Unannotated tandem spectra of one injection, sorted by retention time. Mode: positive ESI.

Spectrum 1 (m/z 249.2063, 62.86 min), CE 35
| m/z | rel. int. |
|---|---|
| 114.9629 | 29 |
| 116.9621 | 11 |
| 173.0134 | 100 |
| 175.0157 | 9 |
| 189.0591 | 6 |
| 191.0635 | 7 |
| 193.0873 | 5 |
| 207.9383 | 4 |
| 221.1141 | 4 |
| 230.9783 | 24 |
| 237.1253 | 6 |

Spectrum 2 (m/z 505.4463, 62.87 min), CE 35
| m/z | rel. int. |
|---|---|
| 219.2022 | 73 |
| 254.1657 | 26 |
| 255.2142 | 76 |
| 283.1607 | 28 |
| 309.3402 | 50 |
| 310.2635 | 28 |
| 312.7466 | 31 |
| 447.0882 | 33 |
| 459.3438 | 24 |
| 466.1746 | 42 |
| 477.6996 | 36 |
| 478.5793 | 26 |
| 485.4510 | 28 |
| 487.4693 | 79 |
| 489.3251 | 31 |
| 496.2382 | 100 |
| 503.5388 | 24 |

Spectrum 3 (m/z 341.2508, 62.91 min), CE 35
| m/z | rel. int. |
|---|---|
| 135.0536 | 4 |
| 247.1808 | 5 |
| 299.9841 | 4 |
| 305.2374 | 4 |
| 312.2523 | 3 |
| 313.2877 | 3 |
| 323.3247 | 100 |

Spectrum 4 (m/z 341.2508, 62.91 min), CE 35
| m/z | rel. int. |
|---|---|
| 307.3502 | 7 |
| 314.3907 | 26 |
| 324.6785 | 31 |
| 325.2808 | 100 |

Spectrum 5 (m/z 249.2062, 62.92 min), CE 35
| m/z | rel. int. |
|---|---|
| 100.9309 | 6 |
| 114.8615 | 30 |
| 117.0223 | 20 |
| 173.0255 | 100 |
| 174.8854 | 10 |
| 189.1589 | 6 |
| 191.0927 | 4 |
| 207.9534 | 4 |
| 228.0920 | 4 |
| 231.0872 | 24 |

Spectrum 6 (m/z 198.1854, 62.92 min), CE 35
| m/z | rel. int. |
|---|---|
| 68.9382 | 54 |
| 71.9072 | 20 |
| 80.9656 | 56 |
| 82.9155 | 100 |
| 85.8849 | 26 |
| 93.0058 | 42 |
| 94.9690 | 52 |
| 97.0402 | 85 |
| 99.9744 | 21 |
| 107.0089 | 69 |
| 110.9443 | 35 |
| 114.0064 | 42 |
| 121.0563 | 47 |
| 124.9506 | 29 |
| 128.0887 | 17 |
| 135.0268 | 16 |
| 156.2007 | 20 |
| 180.0209 | 37 |

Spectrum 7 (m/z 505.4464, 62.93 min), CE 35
| m/z | rel. int. |
|---|---|
| 175.1450 | 26 |
| 255.1469 | 100 |
| 364.2391 | 40 |
| 407.4828 | 40 |
| 413.1878 | 34 |
| 459.0911 | 42 |
| 460.8101 | 50 |
| 478.2800 | 29 |
| 487.0075 | 48 |
| 488.4339 | 24 |

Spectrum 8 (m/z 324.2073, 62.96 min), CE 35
| m/z | rel. int. |
|---|---|
| 268.1364 | 100 |

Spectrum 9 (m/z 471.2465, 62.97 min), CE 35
| m/z | rel. int. |
|---|---|
| 195.0326 | 4 |
| 205.0091 | 3 |
| 217.9771 | 35 |
| 328.1317 | 4 |
| 413.0685 | 4 |
| 425.3860 | 12 |
| 426.1143 | 5 |
| 430.1639 | 100 |
| 434.7397 | 3 |
| 447.2370 | 19 |
| 448.0233 | 13 |
| 452.4765 | 8 |
| 453.3542 | 30 |

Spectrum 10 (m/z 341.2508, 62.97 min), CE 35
| m/z | rel. int. |
|---|---|
| 307.3120 | 4 |
| 325.2982 | 100 |

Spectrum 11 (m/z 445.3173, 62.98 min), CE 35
| m/z | rel. int. |
|---|---|
| 167.0806 | 54 |
| 227.1619 | 100 |
| 239.1979 | 23 |
| 311.3329 | 4 |
| 318.6640 | 3 |
| 371.8843 | 11 |
| 399.4902 | 13 |
| 403.6860 | 13 |
| 404.4173 | 25 |
| 409.4690 | 12 |
| 421.4308 | 8 |
| 422.3723 | 8 |
| 427.4033 | 33 |

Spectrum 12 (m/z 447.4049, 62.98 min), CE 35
| m/z | rel. int. |
|---|---|
| 179.1798 | 7 |
| 180.1674 | 11 |
| 212.7899 | 9 |
| 255.0467 | 25 |
| 297.3715 | 6 |
| 313.2569 | 48 |
| 343.9803 | 7 |
| 380.3721 | 4 |
| 406.7197 | 6 |
| 411.2471 | 21 |
| 429.3060 | 100 |
| 430.1350 | 9 |

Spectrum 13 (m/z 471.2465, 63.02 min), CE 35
| m/z | rel. int. |
|---|---|
| 133.0936 | 4 |
| 176.7824 | 3 |
| 217.9305 | 53 |
| 251.1829 | 3 |
| 262.0047 | 5 |
| 411.4344 | 4 |
| 413.4126 | 4 |
| 424.7739 | 4 |
| 430.1684 | 100 |
| 447.7214 | 40 |
| 448.7049 | 5 |
| 453.3463 | 14 |

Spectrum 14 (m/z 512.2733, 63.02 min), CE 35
| m/z | rel. int. |
|---|---|
| 276.3391 | 100 |
| 372.4550 | 44 |
| 430.9678 | 52 |
| 445.2548 | 40 |
| 461.0352 | 60 |
| 470.5633 | 72 |
| 494.4412 | 100 |
| 503.0350 | 76 |
| 504.2740 | 88 |

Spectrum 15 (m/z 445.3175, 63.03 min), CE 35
| m/z | rel. int. |
|---|---|
| 167.1228 | 56 |
| 219.1284 | 19 |
| 227.1600 | 100 |
| 239.2699 | 8 |
| 311.1179 | 4 |
| 387.9766 | 4 |
| 389.3797 | 11 |
| 399.1392 | 9 |
| 401.2939 | 4 |
| 403.7393 | 11 |
| 404.4196 | 18 |
| 409.4461 | 5 |
| 422.2903 | 10 |
| 427.3929 | 44 |

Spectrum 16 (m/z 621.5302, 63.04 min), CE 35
| m/z | rel. int. |
|---|---|
| 232.9239 | 56 |
| 252.2911 | 23 |
| 254.9763 | 26 |
| 280.1828 | 35 |
| 312.8759 | 33 |
| 345.3792 | 47 |
| 363.3293 | 23 |
| 498.0789 | 33 |
| 508.9985 | 56 |
| 534.0778 | 35 |
| 601.2587 | 42 |
| 603.5258 | 100 |
| 604.3375 | 28 |

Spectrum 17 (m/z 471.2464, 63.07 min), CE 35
| m/z | rel. int. |
|---|---|
| 176.9638 | 5 |
| 217.9776 | 38 |
| 218.9586 | 5 |
| 262.1762 | 4 |
| 289.7553 | 3 |
| 426.1642 | 3 |
| 430.1151 | 100 |
| 447.1902 | 13 |
| 447.8564 | 18 |
| 453.4052 | 15 |

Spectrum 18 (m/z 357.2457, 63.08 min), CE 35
| m/z | rel. int. |
|---|---|
| 315.8479 | 21 |
| 321.3821 | 8 |
| 339.2916 | 100 |

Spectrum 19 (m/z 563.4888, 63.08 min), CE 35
| m/z | rel. int. |
|---|---|
| 197.1703 | 13 |
| 211.2388 | 12 |
| 232.9730 | 12 |
| 255.2117 | 55 |
| 313.1542 | 49 |
| 429.3061 | 12 |
| 456.8501 | 12 |
| 457.4880 | 14 |
| 465.9931 | 37 |
| 474.4349 | 12 |
| 500.5312 | 19 |
| 514.3470 | 15 |
| 517.1362 | 17 |
| 521.1376 | 21 |
| 528.0181 | 23 |
| 540.4939 | 21 |
| 545.4648 | 100 |
| 549.3713 | 17 |

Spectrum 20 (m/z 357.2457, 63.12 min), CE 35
| m/z | rel. int. |
|---|---|
| 315.8848 | 19 |
| 328.0623 | 3 |
| 339.3764 | 100 |

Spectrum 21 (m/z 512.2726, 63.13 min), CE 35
| m/z | rel. int. |
|---|---|
| 198.2150 | 21 |
| 242.0633 | 14 |
| 399.1798 | 19 |
| 423.3466 | 33 |
| 437.3259 | 26 |
| 456.2010 | 35 |
| 468.3409 | 21 |
| 494.1177 | 100 |
| 495.2332 | 50 |
| 498.6786 | 14 |
| 503.3649 | 21 |

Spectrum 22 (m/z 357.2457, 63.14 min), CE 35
| m/z | rel. int. |
|---|---|
| 245.1978 | 4 |
| 271.1556 | 4 |
| 313.0234 | 7 |
| 317.9683 | 14 |
| 341.4167 | 100 |

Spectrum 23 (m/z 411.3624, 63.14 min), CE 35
| m/z | rel. int. |
|---|---|
| 149.0014 | 8 |
| 150.9111 | 7 |
| 159.1825 | 7 |
| 163.0576 | 8 |
| 176.8551 | 9 |
| 183.0352 | 10 |
| 190.8778 | 7 |
| 203.1417 | 6 |
| 239.2322 | 8 |
| 253.2736 | 13 |
| 271.0900 | 13 |
| 297.1460 | 5 |
| 349.3433 | 6 |
| 351.2974 | 7 |
| 355.3369 | 7 |
| 375.4413 | 6 |
| 390.7455 | 10 |
| 393.3897 | 100 |

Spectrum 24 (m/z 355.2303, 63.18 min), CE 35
| m/z | rel. int. |
|---|---|
| 267.1539 | 4 |
| 308.7069 | 5 |
| 313.3565 | 30 |
| 313.9991 | 88 |
| 319.1674 | 6 |
| 326.3316 | 67 |
| 327.3445 | 28 |
| 331.2974 | 11 |
| 331.9316 | 10 |
| 336.7225 | 6 |
| 337.3317 | 100 |

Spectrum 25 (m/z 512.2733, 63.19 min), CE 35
| m/z | rel. int. |
|---|---|
| 290.7645 | 11 |
| 323.3219 | 8 |
| 356.1250 | 12 |
| 416.4503 | 7 |
| 445.5247 | 8 |
| 465.8118 | 13 |
| 468.8615 | 10 |
| 484.2799 | 7 |
| 494.3001 | 100 |
| 495.2615 | 8 |
| 500.8977 | 13 |

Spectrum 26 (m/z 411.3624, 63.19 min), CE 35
| m/z | rel. int. |
|---|---|
| 142.8736 | 4 |
| 157.0558 | 20 |
| 175.1003 | 7 |
| 198.9594 | 5 |
| 210.9649 | 6 |
| 218.9250 | 4 |
| 229.2007 | 5 |
| 241.2899 | 4 |
| 297.2504 | 11 |
| 309.6679 | 4 |
| 311.2046 | 12 |
| 323.2917 | 5 |
| 363.1756 | 7 |
| 370.1759 | 12 |
| 393.3233 | 100 |
| 393.9431 | 4 |
| 402.1702 | 5 |
| 406.9911 | 5 |

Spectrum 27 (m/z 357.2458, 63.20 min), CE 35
| m/z | rel. int. |
|---|---|
| 315.7352 | 18 |
| 321.3135 | 4 |
| 333.9464 | 4 |
| 336.1206 | 3 |
| 339.3359 | 100 |

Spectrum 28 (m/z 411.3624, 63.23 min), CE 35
| m/z | rel. int. |
|---|---|
| 145.1652 | 4 |
| 171.0753 | 8 |
| 253.2864 | 9 |
| 264.9570 | 4 |
| 273.2004 | 4 |
| 275.1909 | 5 |
| 281.2870 | 5 |
| 305.1562 | 5 |
| 309.1892 | 6 |
| 310.2835 | 11 |
| 335.2266 | 5 |
| 338.1472 | 6 |
| 354.6802 | 8 |
| 365.1507 | 6 |
| 369.9242 | 10 |
| 373.2591 | 6 |
| 383.3706 | 20 |
| 393.4662 | 100 |

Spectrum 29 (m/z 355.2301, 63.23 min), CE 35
| m/z | rel. int. |
|---|---|
| 239.1725 | 5 |
| 267.0990 | 5 |
| 297.1993 | 5 |
| 313.1970 | 16 |
| 313.9620 | 100 |
| 319.2693 | 4 |
| 327.3704 | 21 |
| 331.1370 | 14 |
| 331.8451 | 17 |
| 336.2639 | 12 |
| 337.3286 | 75 |

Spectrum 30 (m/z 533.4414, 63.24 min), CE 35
| m/z | rel. int. |
|---|---|
| 209.2048 | 23 |
| 282.2466 | 42 |
| 303.0640 | 18 |
| 311.2619 | 23 |
| 400.0914 | 22 |
| 462.7714 | 16 |
| 474.9755 | 11 |
| 515.2923 | 100 |
| 516.2862 | 45 |
| 526.0364 | 15 |

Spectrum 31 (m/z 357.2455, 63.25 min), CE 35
| m/z | rel. int. |
|---|---|
| 172.8154 | 3 |
| 251.3159 | 3 |
| 313.1817 | 7 |
| 323.3875 | 16 |
| 341.3449 | 100 |

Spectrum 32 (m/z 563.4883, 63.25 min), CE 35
| m/z | rel. int. |
|---|---|
| 255.1124 | 10 |
| 301.0518 | 14 |
| 313.1536 | 73 |
| 316.3406 | 9 |
| 327.3918 | 14 |
| 379.3849 | 10 |
| 391.2397 | 17 |
| 423.2084 | 15 |
| 434.4651 | 9 |
| 465.5565 | 15 |
| 503.5214 | 29 |
| 517.2209 | 22 |
| 520.3898 | 15 |
| 530.9481 | 15 |
| 534.9017 | 20 |
| 545.1468 | 100 |
| 554.0826 | 58 |

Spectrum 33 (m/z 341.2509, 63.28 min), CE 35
| m/z | rel. int. |
|---|---|
| 121.0336 | 3 |
| 247.2204 | 6 |
| 323.3308 | 100 |

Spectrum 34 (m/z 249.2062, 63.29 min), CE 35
| m/z | rel. int. |
|---|---|
| 100.8528 | 5 |
| 114.8554 | 24 |
| 116.9603 | 12 |
| 172.9459 | 100 |
| 174.9134 | 5 |
| 191.0051 | 3 |
| 203.1247 | 6 |
| 231.1306 | 23 |

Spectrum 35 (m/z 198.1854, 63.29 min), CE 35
| m/z | rel. int. |
|---|---|
| 66.9228 | 16 |
| 68.9361 | 50 |
| 80.9590 | 60 |
| 82.9511 | 97 |
| 85.9235 | 21 |
| 92.9664 | 43 |
| 95.0137 | 55 |
| 96.9498 | 100 |
| 99.9616 | 26 |
| 106.9581 | 79 |
| 110.9576 | 50 |
| 114.0215 | 30 |
| 120.9492 | 65 |
| 125.0222 | 34 |
| 128.0288 | 36 |
| 156.1351 | 27 |
| 156.9426 | 17 |
| 180.1951 | 29 |

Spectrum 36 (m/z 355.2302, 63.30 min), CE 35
| m/z | rel. int. |
|---|---|
| 239.1588 | 4 |
| 267.0771 | 3 |
| 311.1559 | 4 |
| 313.3419 | 17 |
| 313.9944 | 100 |
| 326.3563 | 73 |
| 331.3933 | 20 |
| 332.1972 | 9 |
| 337.3608 | 82 |

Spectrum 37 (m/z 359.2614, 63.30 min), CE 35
| m/z | rel. int. |
|---|---|
| 255.2408 | 7 |
| 274.9405 | 3 |
| 276.1283 | 4 |
| 317.7579 | 10 |
| 323.3572 | 10 |
| 331.0988 | 6 |
| 336.3748 | 4 |
| 341.3707 | 100 |
| 345.1763 | 4 |

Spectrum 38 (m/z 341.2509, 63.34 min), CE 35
| m/z | rel. int. |
|---|---|
| 135.0626 | 4 |
| 305.3093 | 4 |
| 312.3724 | 4 |
| 323.2318 | 100 |

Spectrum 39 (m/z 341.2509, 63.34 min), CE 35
| m/z | rel. int. |
|---|---|
| 325.3691 | 100 |

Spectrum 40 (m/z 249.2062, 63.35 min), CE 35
| m/z | rel. int. |
|---|---|
| 101.0786 | 4 |
| 114.9040 | 33 |
| 116.9077 | 9 |
| 172.9995 | 100 |
| 203.0052 | 6 |
| 231.1525 | 22 |

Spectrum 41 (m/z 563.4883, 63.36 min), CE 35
| m/z | rel. int. |
|---|---|
| 219.0863 | 18 |
| 232.7910 | 22 |
| 252.2494 | 16 |
| 255.2278 | 49 |
| 309.3868 | 21 |
| 325.2612 | 31 |
| 388.9720 | 22 |
| 401.7318 | 24 |
| 447.1843 | 18 |
| 501.7621 | 27 |
| 504.9476 | 9 |
| 505.5488 | 26 |
| 510.1069 | 22 |
| 535.5690 | 16 |
| 545.2678 | 100 |
| 554.9097 | 13 |

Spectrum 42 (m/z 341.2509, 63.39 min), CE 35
| m/z | rel. int. |
|---|---|
| 120.9638 | 3 |
| 135.1207 | 4 |
| 247.2881 | 4 |
| 283.2344 | 4 |
| 300.0604 | 4 |
| 305.1729 | 3 |
| 323.3848 | 100 |

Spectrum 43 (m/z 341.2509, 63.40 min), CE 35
| m/z | rel. int. |
|---|---|
| 123.0247 | 15 |
| 145.0660 | 19 |
| 163.0010 | 19 |
| 168.8831 | 14 |
| 203.2279 | 12 |
| 247.2721 | 15 |
| 255.2140 | 17 |
| 269.2223 | 61 |
| 285.1575 | 15 |
| 297.1841 | 16 |
| 298.8342 | 21 |
| 302.1673 | 69 |
| 305.2133 | 14 |
| 307.2430 | 100 |
| 308.0970 | 30 |
| 310.2139 | 13 |
| 322.1443 | 16 |
| 334.3527 | 14 |

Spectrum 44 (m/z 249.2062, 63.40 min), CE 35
| m/z | rel. int. |
|---|---|
| 114.9417 | 34 |
| 116.9206 | 11 |
| 173.0376 | 100 |
| 175.0001 | 4 |
| 203.0874 | 7 |
| 207.9047 | 8 |
| 213.2579 | 3 |
| 220.9993 | 3 |
| 231.1107 | 15 |

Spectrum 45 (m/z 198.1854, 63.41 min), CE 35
| m/z | rel. int. |
|---|---|
| 66.8987 | 21 |
| 68.8851 | 69 |
| 71.8951 | 27 |
| 80.9779 | 43 |
| 82.9196 | 100 |
| 85.9831 | 29 |
| 92.9536 | 44 |
| 94.9568 | 49 |
| 97.0084 | 85 |
| 100.0032 | 34 |
| 106.9606 | 71 |
| 110.9981 | 44 |
| 113.9757 | 35 |
| 121.0325 | 70 |
| 125.0028 | 33 |
| 128.0856 | 27 |
| 156.1102 | 18 |
| 180.1053 | 29 |

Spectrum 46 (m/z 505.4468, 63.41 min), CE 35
| m/z | rel. int. |
|---|---|
| 175.0798 | 19 |
| 194.0851 | 27 |
| 243.2238 | 28 |
| 251.0720 | 24 |
| 254.8328 | 56 |
| 313.0582 | 43 |
| 313.7722 | 19 |
| 362.1681 | 14 |
| 370.9415 | 21 |
| 409.0891 | 15 |
| 422.1783 | 12 |
| 442.4351 | 14 |
| 451.6608 | 26 |
| 477.3417 | 43 |
| 478.0341 | 28 |
| 485.5197 | 22 |
| 487.0396 | 100 |
| 496.1621 | 31 |

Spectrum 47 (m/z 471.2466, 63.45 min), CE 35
| m/z | rel. int. |
|---|---|
| 176.8469 | 8 |
| 217.9456 | 52 |
| 233.8348 | 5 |
| 297.1712 | 4 |
| 346.0897 | 3 |
| 427.1017 | 5 |
| 427.9813 | 4 |
| 430.1062 | 100 |
| 435.2205 | 6 |
| 446.9516 | 8 |
| 447.8694 | 22 |
| 452.8766 | 11 |

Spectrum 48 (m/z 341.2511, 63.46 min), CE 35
| m/z | rel. int. |
|---|---|
| 325.2980 | 100 |

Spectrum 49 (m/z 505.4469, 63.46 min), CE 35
| m/z | rel. int. |
|---|---|
| 239.2231 | 23 |
| 255.2586 | 68 |
| 310.3544 | 30 |
| 312.9966 | 28 |
| 357.1163 | 30 |
| 387.3885 | 39 |
| 417.4069 | 48 |
| 432.6679 | 48 |
| 445.4092 | 26 |
| 459.4721 | 15 |
| 464.4124 | 30 |
| 469.3155 | 54 |
| 484.5794 | 41 |
| 486.1766 | 26 |
| 487.4732 | 43 |
| 488.3371 | 100 |
| 489.4092 | 15 |

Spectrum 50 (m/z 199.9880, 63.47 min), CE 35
| m/z | rel. int. |
|---|---|
| 158.8835 | 100 |
| 182.0388 | 5 |

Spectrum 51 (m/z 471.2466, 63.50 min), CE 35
| m/z | rel. int. |
|---|---|
| 176.9492 | 6 |
| 198.1365 | 4 |
| 217.9269 | 52 |
| 305.7354 | 6 |
| 384.0041 | 3 |
| 425.1411 | 8 |
| 430.0800 | 100 |
| 447.9747 | 31 |
| 452.3836 | 5 |
| 453.3817 | 11 |
| 461.7610 | 4 |

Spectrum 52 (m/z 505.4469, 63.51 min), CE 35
| m/z | rel. int. |
|---|---|
| 195.0745 | 20 |
| 237.9668 | 29 |
| 313.2575 | 36 |
| 407.2408 | 28 |
| 425.2945 | 57 |
| 447.4055 | 49 |
| 459.2251 | 51 |
| 464.0243 | 20 |
| 465.0681 | 36 |
| 477.3078 | 22 |
| 487.3969 | 100 |
| 488.3463 | 24 |
| 497.8283 | 35 |
| 503.4405 | 20 |

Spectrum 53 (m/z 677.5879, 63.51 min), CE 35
| m/z | rel. int. |
|---|---|
| 311.2264 | 43 |
| 369.1567 | 100 |
| 429.5057 | 16 |
| 463.1530 | 13 |
| 473.4066 | 20 |
| 485.3817 | 27 |
| 589.4662 | 17 |
| 595.6685 | 19 |
| 599.6833 | 13 |
| 605.9036 | 13 |
| 620.0704 | 24 |
| 635.7491 | 24 |
| 659.6935 | 37 |
| 664.4021 | 17 |
| 668.5671 | 30 |

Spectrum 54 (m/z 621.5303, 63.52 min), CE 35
| m/z | rel. int. |
|---|---|
| 253.0600 | 21 |
| 255.3197 | 14 |
| 269.3276 | 19 |
| 419.3972 | 14 |
| 523.2719 | 39 |
| 537.5513 | 38 |
| 547.5148 | 14 |
| 563.5901 | 14 |
| 577.5031 | 22 |
| 583.2875 | 43 |
| 586.3373 | 12 |
| 590.2247 | 36 |
| 591.4462 | 24 |
| 603.3532 | 100 |
| 604.1098 | 22 |
| 606.3591 | 43 |

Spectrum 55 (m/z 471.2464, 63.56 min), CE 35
| m/z | rel. int. |
|---|---|
| 160.0121 | 4 |
| 176.9301 | 13 |
| 217.9528 | 50 |
| 223.0783 | 4 |
| 331.8691 | 4 |
| 384.2756 | 4 |
| 425.5088 | 3 |
| 430.1190 | 100 |
| 447.2106 | 16 |
| 448.0176 | 10 |
| 450.2379 | 4 |
| 453.1061 | 27 |
| 462.7277 | 6 |

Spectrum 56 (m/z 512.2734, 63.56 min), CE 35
| m/z | rel. int. |
|---|---|
| 327.2496 | 18 |
| 366.9057 | 45 |
| 397.2079 | 31 |
| 412.0344 | 36 |
| 438.4611 | 15 |
| 469.3130 | 20 |
| 471.5419 | 18 |
| 476.2142 | 40 |
| 494.6046 | 100 |
| 495.5657 | 32 |
| 503.1531 | 81 |

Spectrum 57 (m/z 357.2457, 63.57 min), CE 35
| m/z | rel. int. |
|---|---|
| 315.0974 | 8 |
| 315.8651 | 12 |
| 321.3485 | 8 |
| 333.9297 | 5 |
| 339.3954 | 100 |

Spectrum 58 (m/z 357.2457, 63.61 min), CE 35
| m/z | rel. int. |
|---|---|
| 316.0614 | 9 |
| 321.2374 | 9 |
| 339.3233 | 100 |

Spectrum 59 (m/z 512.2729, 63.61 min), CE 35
| m/z | rel. int. |
|---|---|
| 267.2645 | 12 |
| 385.2990 | 16 |
| 397.3749 | 23 |
| 453.1801 | 16 |
| 457.0103 | 18 |
| 469.3314 | 22 |
| 471.2482 | 30 |
| 476.7159 | 26 |
| 483.9084 | 29 |
| 493.5609 | 100 |
| 494.4623 | 64 |
| 495.2857 | 13 |
| 496.3892 | 24 |
| 503.3430 | 24 |

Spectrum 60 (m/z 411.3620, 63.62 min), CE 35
| m/z | rel. int. |
|---|---|
| 142.9971 | 12 |
| 148.9359 | 7 |
| 157.0059 | 26 |
| 159.0294 | 11 |
| 163.1038 | 8 |
| 243.1112 | 15 |
| 295.2582 | 10 |
| 309.1049 | 6 |
| 325.1471 | 10 |
| 337.3794 | 7 |
| 351.3026 | 15 |
| 353.2121 | 12 |
| 365.0549 | 27 |
| 369.1379 | 10 |
| 374.9149 | 8 |
| 390.2328 | 6 |
| 393.2821 | 100 |
| 401.4833 | 15 |

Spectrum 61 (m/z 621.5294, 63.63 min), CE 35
| m/z | rel. int. |
|---|---|
| 262.2428 | 37 |
| 370.3586 | 39 |
| 397.3862 | 21 |
| 428.7672 | 32 |
| 432.4332 | 34 |
| 501.4251 | 42 |
| 519.3133 | 38 |
| 560.3511 | 31 |
| 567.7187 | 31 |
| 580.1905 | 66 |
| 603.2773 | 100 |

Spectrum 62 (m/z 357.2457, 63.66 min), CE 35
| m/z | rel. int. |
|---|---|
| 315.8739 | 20 |
| 321.3015 | 14 |
| 338.6741 | 26 |
| 339.3910 | 100 |

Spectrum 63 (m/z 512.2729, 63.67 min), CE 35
| m/z | rel. int. |
|---|---|
| 338.9714 | 31 |
| 390.8960 | 22 |
| 461.7051 | 49 |
| 463.4079 | 24 |
| 466.1965 | 95 |
| 467.3303 | 27 |
| 484.5274 | 24 |
| 494.3456 | 100 |
| 495.3644 | 82 |
| 501.0272 | 92 |
| 502.6842 | 24 |

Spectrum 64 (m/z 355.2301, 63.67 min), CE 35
| m/z | rel. int. |
|---|---|
| 149.1347 | 8 |
| 243.2025 | 3 |
| 312.9752 | 6 |
| 313.8678 | 100 |
| 319.2978 | 4 |
| 326.3316 | 66 |
| 327.2691 | 26 |
| 337.1979 | 73 |

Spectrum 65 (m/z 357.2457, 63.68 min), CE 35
| m/z | rel. int. |
|---|---|
| 235.1181 | 4 |
| 247.2174 | 6 |
| 323.3450 | 5 |
| 341.2251 | 100 |

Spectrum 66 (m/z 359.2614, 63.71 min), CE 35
| m/z | rel. int. |
|---|---|
| 110.8777 | 3 |
| 244.2570 | 5 |
| 261.3007 | 5 |
| 265.1558 | 3 |
| 274.1685 | 5 |
| 277.2203 | 4 |
| 300.0187 | 4 |
| 312.2951 | 3 |
| 313.3292 | 7 |
| 314.8917 | 8 |
| 317.3661 | 3 |
| 318.0943 | 3 |
| 323.3619 | 17 |
| 338.3566 | 14 |
| 341.4154 | 100 |
| 343.0811 | 3 |
| 350.2393 | 12 |
| 351.0854 | 8 |

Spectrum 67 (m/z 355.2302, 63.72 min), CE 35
| m/z | rel. int. |
|---|---|
| 149.0436 | 6 |
| 267.0255 | 3 |
| 313.7133 | 98 |
| 331.1965 | 9 |
| 331.9001 | 14 |
| 337.2206 | 100 |

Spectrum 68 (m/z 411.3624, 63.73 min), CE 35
| m/z | rel. int. |
|---|---|
| 147.0979 | 8 |
| 156.9872 | 13 |
| 173.0082 | 12 |
| 201.0914 | 26 |
| 202.9265 | 10 |
| 250.2666 | 6 |
| 253.2812 | 23 |
| 271.2881 | 8 |
| 275.2439 | 11 |
| 292.7879 | 9 |
| 299.3270 | 11 |
| 351.3092 | 16 |
| 353.4342 | 17 |
| 369.3860 | 11 |
| 370.2594 | 7 |
| 392.6974 | 11 |
| 393.3671 | 100 |
| 394.0716 | 19 |

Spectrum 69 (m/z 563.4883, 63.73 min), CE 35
| m/z | rel. int. |
|---|---|
| 175.0700 | 16 |
| 312.1269 | 25 |
| 313.1892 | 100 |
| 335.1381 | 16 |
| 351.2936 | 12 |
| 370.9546 | 22 |
| 476.5293 | 33 |
| 482.4631 | 15 |
| 499.4235 | 13 |
| 522.3927 | 15 |
| 527.2896 | 13 |
| 529.2452 | 32 |
| 532.8625 | 16 |
| 534.7557 | 11 |
| 535.3969 | 13 |
| 540.4374 | 17 |
| 545.3287 | 24 |
| 546.9200 | 19 |

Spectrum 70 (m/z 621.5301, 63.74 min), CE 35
| m/z | rel. int. |
|---|---|
| 216.0669 | 63 |
| 251.1755 | 47 |
| 254.9211 | 33 |
| 313.1180 | 100 |
| 365.1227 | 40 |
| 442.1158 | 46 |
| 511.1429 | 88 |
| 515.3795 | 43 |
| 518.2034 | 77 |
| 549.5346 | 83 |
| 557.0578 | 53 |
| 559.3245 | 33 |
| 567.0635 | 47 |
| 575.0928 | 43 |
| 580.2517 | 40 |
| 602.8273 | 36 |
| 608.9089 | 53 |
| 612.4012 | 53 |

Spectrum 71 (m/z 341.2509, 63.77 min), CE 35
| m/z | rel. int. |
|---|---|
| 247.2596 | 5 |
| 312.2755 | 4 |
| 323.2610 | 100 |

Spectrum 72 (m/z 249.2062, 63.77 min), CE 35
| m/z | rel. int. |
|---|---|
| 100.8692 | 5 |
| 114.9733 | 45 |
| 117.0019 | 15 |
| 173.0308 | 100 |
| 175.0440 | 6 |
| 177.0673 | 3 |
| 191.0570 | 5 |
| 193.1289 | 3 |
| 205.0229 | 3 |
| 205.8186 | 3 |
| 231.0832 | 15 |

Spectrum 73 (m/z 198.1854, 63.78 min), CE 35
| m/z | rel. int. |
|---|---|
| 68.9397 | 50 |
| 71.0834 | 19 |
| 71.9788 | 25 |
| 78.8899 | 21 |
| 80.9735 | 46 |
| 82.9606 | 100 |
| 85.9864 | 26 |
| 92.8909 | 45 |
| 94.9098 | 45 |
| 96.9609 | 80 |
| 99.9773 | 25 |
| 107.0218 | 41 |
| 110.9860 | 32 |
| 121.0188 | 51 |
| 125.0784 | 22 |
| 128.0599 | 32 |
| 163.1337 | 22 |
| 180.1252 | 40 |

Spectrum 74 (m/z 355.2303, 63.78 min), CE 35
| m/z | rel. int. |
|---|---|
| 149.0703 | 5 |
| 313.7500 | 100 |
| 327.3835 | 22 |
| 336.7404 | 16 |
| 337.4025 | 62 |

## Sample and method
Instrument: LTQ-FT (Thermo Fisher Scientific)
This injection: blank or medium control
Title: LC-MS analysis of parsley
Repository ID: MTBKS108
